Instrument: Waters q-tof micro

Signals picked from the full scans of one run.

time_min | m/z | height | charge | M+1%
4.49 | 860.618 | 2.9e4 | 1 | 54
4.49 | 742.540 | 1.3e5 | 1 | 45
4.49 | 822.603 | 5.4e4 | 1 | 50
4.51 | 796.590 | 8.0e4 | 1 | 49
4.52 | 746.570 | 1.7e6 | 1 | 43
4.52 | 746.847 | 1.6e4 | - | -
4.52 | 818.580 | 1.4e4 | - | -
4.52 | 506.493 | 1.1e5 | 1 | 38
4.52 | 524.504 | 1.6e4 | 1 | 39
4.53 | 766.542 | 1.1e5 | 1 | 49
4.54 | 772.586 | 6.3e5 | 1 | 45
4.54 | 822.617 | 2.1e4 | - | -
4.54 | 714.541 | 1.8e4 | 1 | 46
4.54 | 692.559 | 6.1e5 | 1 | 39
4.55 | 820.621 | 8.5e4 | 1 | 55
4.55 | 794.606 | 8.6e5 | 1 | 48
4.56 | 816.588 | 2.5e4 | 1 | 50
4.56 | 768.590 | 1.5e6 | 1 | 46
4.56 | 790.572 | 4.1e4 | 1 | 50
4.57 | 655.566 | 3.6e4 | 1 | 49
4.57 | 915.597 | 1.5e4 | 1 | 56
4.57 | 793.560 | 2.2e4 | - | -
4.58 | 538.519 | 1.2e4 | 1 | 41
4.58 | 860.616 | 5.8e4 | 1 | 53
4.58 | 740.556 | 3.4e4 | 1 | 41
4.58 | 721.581 | 2.6e4 | 1 | 17
4.59 | 718.574 | 1.2e6 | 1 | 41
4.59 | 716.551 | 5.1e4 | 1 | 43
4.59 | 832.582 | 2.7e4 | 1 | 48
4.60 | 810.601 | 9.4e5 | 1 | 48
4.60 | 702.587 | 1.7e4 | 1 | 53
4.60 | 834.600 | 5.3e5 | 1 | 50
4.60 | 629.550 | 8.5e4 | 1 | 47
4.60 | 889.580 | 2.9e4 | 1 | 53
4.60 | 906.607 | 1.5e4 | 1 | 49
4.61 | 776.559 | 1.1e5 | 1 | 48
4.62 | 750.543 | 8.4e5 | 1 | 44
4.62 | 609.524 | 1.5e4 | 1 | 52
4.62 | 836.615 | 4.4e5 | 1 | 49
4.63 | 484.282 | 1.6e4 | - | -
4.63 | 361.274 | 1.2e4 | 1 | 26
4.63 | 724.527 | 1.0e6 | 1 | 41
4.63 | 364.262 | 2.9e4 | 1 | 19
4.63 | 583.508 | 2.3e4 | 1 | 43
4.63 | 806.577 | 1.2e4 | 1 | 40
4.64 | 780.561 | 3.0e4 | 1 | 48
4.64 | 746.501 | 1.4e4 | 1 | 55
4.65 | 754.540 | 5.6e4 | 1 | 48
4.66 | 784.585 | 2.9e5 | 1 | 49
4.66 | 798.600 | 9.1e4 | 1 | 51
4.66 | 806.589 | 2.6e4 | 1 | 49
4.66 | 674.513 | 5.1e4 | 1 | 41
4.66 | 704.528 | 3.3e4 | 1 | 50
4.66 | 700.528 | 2.1e4 | 1 | 42
4.67 | 792.582 | 3.1e4 | 1 | 54
4.68 | 718.575 | 1.1e6 | 1 | 41
4.68 | 744.590 | 4.1e5 | 1 | 45
4.68 | 730.541 | 3.9e4 | 1 | 45
4.69 | 740.556 | 5.2e4 | 1 | 44
4.69 | 770.602 | 5.1e4 | 1 | 49
4.69 | 782.598 | 1.4e4 | 1 | 48
4.69 | 766.571 | 2.3e4 | 1 | 49
4.69 | 756.543 | 2.1e4 | 1 | 46
4.71 | 762.533 | 1.4e4 | - | -
4.72 | 752.558 | 7.9e4 | 1 | 46
4.72 | 769.583 | 3.1e4 | - | -
4.72 | 820.619 | 4.4e4 | 1 | 55
4.72 | 663.454 | 2.5e4 | 1 | 44
4.72 | 818.572 | 2.3e4 | 1 | 55
4.72 | 706.574 | 2.9e4 | 1 | 38
4.73 | 605.551 | 6.2e4 | 1 | 42
4.73 | 726.543 | 5.3e4 | 1 | 44
4.73 | 865.581 | 2.0e4 | 1 | 53
4.73 | 814.539 | 2.9e4 | 1 | 50
4.73 | 520.509 | 2.7e4 | 1 | 39
4.73 | 824.615 | 2.1e4 | 1 | 55
4.73 | 742.541 | 1.3e4 | - | -
4.74 | 792.554 | 7.7e5 | 1 | 48
4.74 | 862.632 | 3.1e4 | 1 | 57
4.74 | 651.534 | 2.0e4 | 1 | 57
4.75 | 769.560 | 2.1e4 | - | -
4.77 | 756.554 | 2.4e4 | 1 | 47
4.78 | 734.571 | 2.8e6 | 1 | 43
4.78 | 734.847 | 5.6e4 | - | -
4.78 | 735.006 | 2.5e4 | 1 | 8
4.79 | 810.602 | 3.2e5 | 1 | 49
4.79 | 184.074 | 2.7e4 | 1 | 7
4.81 | 760.588 | 5.0e6 | 1 | 61
4.81 | 760.866 | 2.1e5 | - | -
4.81 | 761.029 | 1.0e5 | 1 | 21
4.81 | 761.106 | 5.9e4 | 1 | 8
4.81 | 762.406 | 3.5e4 | - | -
4.81 | 762.238 | 2.1e4 | - | -
4.81 | 761.398 | 1.3e4 | 2 | 113
4.81 | 663.454 | 1.2e5 | 1 | 46
4.82 | 770.605 | 5.3e4 | 1 | 43
4.83 | 786.602 | 3.0e6 | 1 | 50
4.83 | 520.510 | 1.7e6 | 1 | 34
4.83 | 538.520 | 3.0e5 | 1 | 35
4.83 | 786.888 | 6.1e4 | - | -
4.83 | 502.499 | 3.5e4 | 1 | 37
4.83 | 783.574 | 3.0e4 | - | -
4.83 | 787.052 | 2.5e4 | 1 | 6
4.83 | 1076.033 | 2.1e4 | 1 | 71
4.83 | 520.744 | 1.7e4 | - | -
4.84 | 750.544 | 6.9e4 | 1 | 50
4.84 | 560.503 | 2.9e4 | 1 | 38
4.84 | 1098.016 | 2.4e4 | 1 | 73
4.84 | 776.561 | 1.3e4 | 1 | 61
4.85 | 706.576 | 7.9e4 | 1 | 46
4.86 | 808.585 | 7.2e4 | 1 | 51
4.86 | 782.571 | 6.7e4 | - | -
4.87 | 794.601 | 9.6e4 | 1 | 53
4.87 | 820.619 | 1.9e4 | 1 | 55
4.87 | 732.591 | 1.1e5 | 1 | 44
4.87 | 834.601 | 2.1e4 | 1 | 51
4.88 | 812.617 | 5.9e5 | 1 | 48
4.88 | 796.618 | 3.2e4 | - | -
4.88 | 758.605 | 2.0e4 | - | -
4.88 | 726.544 | 3.9e4 | 1 | 46
4.90 | 764.562 | 2.2e4 | 1 | 47
4.90 | 824.623 | 1.8e4 | - | -
4.90 | 747.567 | 1.5e4 | - | -
4.91 | 738.544 | 2.1e4 | 1 | 51
4.91 | 816.555 | 1.3e4 | 1 | 48
4.91 | 772.584 | 1.5e4 | 1 | 32
4.91 | 653.550 | 1.2e4 | 1 | 46
4.91 | 794.570 | 3.7e5 | 1 | 48
4.92 | 692.522 | 2.8e4 | 1 | 38
4.93 | 768.554 | 1.6e6 | 1 | 45
4.93 | 820.620 | 8.3e4 | 1 | 54
4.93 | 627.535 | 6.3e4 | 1 | 45
4.93 | 768.835 | 1.2e4 | - | -
4.93 | 790.549 | 5.0e4 | 1 | 46
4.94 | 862.633 | 1.6e4 | 1 | 58
4.95 | 718.539 | 6.2e5 | 1 | 41
4.95 | 577.520 | 5.1e4 | 1 | 38
4.96 | 822.636 | 6.0e4 | 1 | 50
4.96 | 740.521 | 2.1e4 | 1 | 44
4.96 | 796.621 | 3.9e5 | 1 | 47
4.96 | 748.585 | 2.0e5 | 1 | 48
4.96 | 799.620 | 1.3e4 | - | -
4.97 | 744.555 | 6.8e5 | 1 | 43
4.97 | 603.535 | 3.8e4 | 1 | 44
4.98 | 766.538 | 2.9e4 | 1 | 45
4.99 | 776.562 | 2.2e5 | 1 | 46
4.99 | 836.616 | 9.6e4 | 1 | 54
4.99 | 798.544 | 1.4e4 | 1 | 49
5.00 | 770.596 | 1.8e5 | 1 | 48
5.00 | 792.570 | 1.3e4 | 1 | 42
5.01 | 778.573 | 1.6e5 | 1 | 46
5.01 | 794.602 | 6.4e4 | 1 | 51
5.02 | 774.529 | 1.6e4 | 1 | 47
5.02 | 611.540 | 1.3e4 | 1 | 42
5.03 | 812.616 | 9.4e5 | 1 | 48
5.03 | 752.559 | 7.7e5 | 1 | 45
5.03 | 540.535 | 3.7e5 | 1 | 36
5.03 | 834.599 | 3.1e4 | 1 | 53
5.03 | 562.518 | 2.0e4 | 1 | 41
5.03 | 1102.046 | 1.6e4 | 1 | 84
5.04 | 775.604 | 3.2e5 | 1 | 29
5.05 | 718.568 | 4.3e5 | 1 | 41
5.05 | 744.570 | 3.2e5 | 1 | 44
5.05 | 740.549 | 1.8e4 | - | -
5.06 | 838.631 | 2.0e5 | 1 | 52
5.06 | 748.587 | 3.3e5 | 1 | 43
5.06 | 800.616 | 3.1e5 | 1 | 48
5.06 | 771.580 | 3.2e4 | 1 | 21
5.06 | 824.620 | 1.7e4 | 1 | 49
5.06 | 726.543 | 5.5e4 | 1 | 44
5.07 | 766.548 | 1.6e4 | 1 | 47
5.07 | 774.601 | 7.1e5 | - | -
5.07 | 820.589 | 1.9e4 | 1 | 55
5.08 | 756.555 | 1.4e4 | 1 | 41
5.09 | 784.568 | 1.6e4 | - | -
5.10 | 768.587 | 9.1e4 | 1 | 47
5.10 | 822.637 | 1.1e5 | 1 | 52
5.11 | 746.607 | 2.5e6 | 1 | 45
5.11 | 746.884 | 4.3e4 | - | -
5.11 | 747.045 | 1.7e4 | 1 | 9
5.11 | 796.619 | 2.1e5 | 1 | 48
5.12 | 755.579 | 2.0e4 | - | -
5.12 | 534.525 | 2.6e5 | 1 | 37
5.12 | 552.536 | 5.5e4 | 1 | 39
5.12 | 784.620 | 2.0e4 | 1 | 52
5.12 | 720.591 | 2.1e6 | 1 | 41
5.12 | 742.573 | 6.0e4 | 1 | 45
5.12 | 720.862 | 2.7e4 | 1 | 4
5.12 | 184.074 | 1.5e4 | - | -
5.12 | 574.518 | 1.4e4 | 1 | 40
5.13 | 794.572 | 1.2e5 | 1 | 48
5.15 | 772.621 | 1.9e5 | 1 | 48
5.15 | 826.633 | 2.2e4 | - | -
5.15 | 864.648 | 3.7e4 | 1 | 53
5.16 | 770.571 | 2.2e5 | 1 | 47
5.16 | 792.555 | 1.7e4 | 1 | 41
5.17 | 838.632 | 4.1e5 | 1 | 52
5.17 | 778.575 | 1.9e5 | 1 | 50
5.17 | 860.615 | 2.0e4 | 1 | 57
5.18 | 752.560 | 3.2e5 | 1 | 47
